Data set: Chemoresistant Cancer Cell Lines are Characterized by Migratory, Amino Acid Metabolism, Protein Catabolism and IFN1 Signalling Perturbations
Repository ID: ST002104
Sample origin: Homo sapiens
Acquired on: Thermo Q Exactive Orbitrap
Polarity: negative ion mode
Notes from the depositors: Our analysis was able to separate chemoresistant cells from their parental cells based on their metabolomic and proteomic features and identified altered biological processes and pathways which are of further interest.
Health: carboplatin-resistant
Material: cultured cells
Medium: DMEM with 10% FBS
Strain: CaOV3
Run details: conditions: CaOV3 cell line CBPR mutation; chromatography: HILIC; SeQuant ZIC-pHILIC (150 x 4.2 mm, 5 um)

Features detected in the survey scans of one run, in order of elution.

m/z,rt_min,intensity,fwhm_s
623.910,12.10,1.0e6,9
222.036,12.10,9.9e5,14
210.990,12.10,9.1e5,9
379.964,12.10,7.9e5,14
145.002,12.10,7.4e5,5
755.308,12.10,7.2e5,5
206.939,12.10,7.2e5,5
353.443,12.10,6.6e5,9
384.933,12.10,6.4e5,16
433.963,12.12,3.4e6,13
233.077,12.12,1.7e6,16
306.898,12.12,1.0e6,11
112.985,12.12,1.0e6,13
91.637,12.12,5.7e5,35
473.956,12.13,3.3e6,15
645.892,12.13,1.8e6,14
117.068,12.13,8.4e5,10
411.981,12.13,6.6e5,6
255.132,12.15,3.6e6,10
240.046,12.15,2.7e6,14
384.430,12.15,2.5e6,14
417.415,12.15,2.1e6,15
517.946,12.15,1.7e6,14
122.085,12.15,1.5e6,12
367.992,12.15,1.3e6,15
328.000,12.15,1.3e6,10
371.218,12.15,9.9e5,12
148.983,12.15,9.5e5,29
490.407,12.15,9.4e5,6
841.270,12.15,7.7e5,7
601.928,12.15,5.8e5,11
262.028,12.16,2.1e6,11
579.918,12.16,1.9e6,15
234.981,12.16,1.8e6,121
302.902,12.16,1.6e6,13
364.433,12.16,1.2e6,16
176.071,12.16,7.7e5,52
304.900,12.18,1.5e6,14
246.897,12.18,1.0e6,46
540.931,12.18,6.9e5,8
